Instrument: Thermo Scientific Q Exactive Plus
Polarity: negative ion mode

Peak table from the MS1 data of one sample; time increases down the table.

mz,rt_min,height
328.0766,11.98,1.3e5
807.5285,11.98,1.3e5
823.4347,11.98,9.4e4
116.9285,11.99,9.6e5
413.1638,11.99,5.4e5
531.3001,11.99,4.3e5
164.8361,11.99,1.2e5
539.3239,11.99,1.2e5
367.2126,11.99,9.1e4
189.8581,12.00,7.1e5
492.2964,12.00,6.6e5
475.2675,12.00,6.1e5
470.2755,12.00,5.2e5
481.3172,12.00,4.8e5
160.8419,12.00,4.3e5
162.8390,12.00,4.1e5
451.2161,12.00,2.8e5
553.2111,12.00,2.7e5
611.3797,12.00,2.7e5
409.1457,12.00,2.1e5
315.1814,12.00,1.8e5
216.8769,12.00,1.6e5
241.8991,12.00,1.5e5
443.2570,12.00,1.4e5
461.2910,12.02,6.8e5
214.8800,12.02,6.3e5
511.2737,12.02,5.0e5
329.2335,12.02,4.2e5
499.2367,12.02,3.5e5
447.1342,12.02,2.2e5
141.8680,12.02,2.1e5
469.2802,12.02,1.7e5
425.2008,12.02,1.7e5
191.8552,12.02,1.3e5
143.8650,12.02,1.3e5
541.3200,12.02,1.3e5
619.2779,12.02,1.1e5
667.4064,12.03,2.9e5
567.3175,12.03,1.9e5
393.2644,12.03,1.6e5
239.0597,12.04,7.2e5
483.2541,12.04,2.7e5
479.3014,12.04,2.3e5
300.2544,12.04,1.7e5
223.0283,12.04,1.4e5
240.0585,12.04,9.4e4
334.2600,12.05,2.7e5
368.1901,12.05,2.3e5
351.2176,12.05,1.0e5
449.3271,12.06,4.6e5
449.2910,12.06,2.7e5
588.3152,12.06,1.7e5
393.2282,12.06,1.6e5
465.3222,12.07,5.3e5
243.1602,12.07,5.1e5
553.3386,12.07,5.0e5
328.1622,12.07,4.0e5
499.3098,12.07,3.8e5
765.4650,12.07,2.3e5
116.9285,12.08,9.6e5
190.9285,12.09,9.5e5
311.2229,12.09,1.9e5
185.9496,12.09,1.4e5
319.1553,12.09,1.3e5
551.3219,12.09,1.1e5
258.9159,12.09,1.1e5
549.2893,12.10,2.6e5
651.4115,12.10,2.5e5
542.2909,12.10,9.7e4
581.2407,12.10,7.4e5
509.2580,12.10,3.7e5
259.1917,12.10,1.7e5
207.9187,12.10,8.8e4
101.9808,12.11,3.2e5
383.0712,12.11,1.8e5
549.3435,12.11,1.7e5
299.1865,12.11,1.5e5
300.2004,12.11,1.4e5
435.2752,12.13,6.5e5
146.9386,12.13,5.6e5
483.2538,12.13,4.6e5
291.1604,12.13,2.3e5
565.2838,12.13,1.2e5
337.1659,12.13,1.2e5
389.2694,12.13,1.0e5
492.3331,12.14,9.4e5
223.1341,12.14,5.2e5
451.2162,12.14,5.1e5
538.3209,12.14,5.0e5
463.3066,12.14,4.3e5
397.2055,12.14,2.0e5
454.2351,12.14,1.7e5
253.1447,12.14,1.7e5
545.3154,12.14,1.5e5
84.9907,12.14,1.0e5
309.2073,12.14,1.0e5
124.0016,12.14,9.2e4
449.1616,12.14,9.1e4
535.3641,12.16,3.8e5
255.1604,12.16,2.8e5
495.2966,12.16,1.1e5
537.3254,12.17,2.9e5
411.1614,12.17,2.3e5
325.2021,12.17,1.7e5
504.3329,12.17,1.7e5
353.2334,12.17,1.7e5
583.2928,12.17,1.5e5
368.1902,12.17,9.6e4
459.2727,12.18,9.4e5
537.2156,12.18,5.9e5
522.3263,12.18,2.4e5
393.2282,12.18,2.1e5
349.2021,12.18,2.0e5
495.2785,12.18,1.4e5
528.3178,12.18,1.3e5
397.2596,12.18,1.3e5
499.3106,12.18,1.1e5
506.3484,12.19,2.4e5
481.3171,12.19,1.9e5
1113.5695,12.19,1.2e5
512.3315,12.19,1.1e5
335.1862,12.20,8.6e5
379.0758,12.20,8.0e5
464.0920,12.20,3.4e5
313.0715,12.20,2.6e5
353.0827,12.22,6.6e5
90.9552,12.22,6.3e5
442.0716,12.22,5.8e5
468.2598,12.22,5.4e5
113.3226,12.22,5.1e5
407.0121,12.22,2.7e5
529.2116,12.22,2.4e5
923.6450,12.22,2.4e5
441.1945,12.22,2.4e5
553.3197,12.22,2.4e5
117.9286,12.22,2.3e5
879.5783,12.22,2.3e5
905.6316,12.22,1.9e5
407.5437,12.22,1.8e5
497.3116,12.22,1.6e5
416.1979,12.22,1.2e5
489.2854,12.22,1.2e5
248.9219,12.22,1.1e5
203.8932,12.23,6.2e5
95.7267,12.23,4.8e5
851.5930,12.23,4.8e5
90.8423,12.23,4.6e5
101.8211,12.23,3.3e5
204.1441,12.23,3.2e5
93.0634,12.23,2.7e5
593.1289,12.23,2.7e5
513.2527,12.23,2.5e5
421.2594,12.23,2.4e5
84.0076,12.23,2.1e5
118.9267,12.23,1.8e5
407.5515,12.23,1.8e5
548.2080,12.23,1.6e5
858.6679,12.23,1.6e5
481.2801,12.23,1.5e5
391.2128,12.23,1.4e5
457.2808,12.23,1.2e5
467.2779,12.23,1.1e5
93.0619,12.23,1.0e5
159.8867,12.23,9.6e4
281.1318,12.23,9.4e4
507.2047,12.24,5.5e5
525.2158,12.24,4.4e5
327.0510,12.24,3.4e5
468.3046,12.24,1.7e5
96.9594,12.24,1.4e5
93.1745,12.24,1.2e5
499.2909,12.24,9.7e4
856.6432,12.26,9.2e5
915.5460,12.26,2.2e5
873.6591,12.27,4.7e5
553.2106,12.27,3.8e5
499.2367,12.27,2.1e5
555.2102,12.27,1.4e5
637.1554,12.28,6.6e5
492.2585,12.28,3.6e5
285.2071,12.28,2.5e5
514.2772,12.28,1.8e5
87.0087,12.28,1.2e5
499.3095,12.30,9.6e5
545.3233,12.30,4.8e5
146.9658,12.30,3.8e5
257.1759,12.30,3.3e5
367.1183,12.30,3.0e5
497.2573,12.30,1.6e5
511.2727,12.30,1.2e5
87.0650,12.31,9.3e5
557.3143,12.31,4.1e5
797.5788,12.31,2.6e5
97.4402,12.31,2.5e5
269.1756,12.31,2.0e5
515.2649,12.31,1.6e5
485.3116,12.31,1.5e5
311.1686,12.31,1.3e5
351.1843,12.31,1.3e5
114.9338,12.31,1.3e5
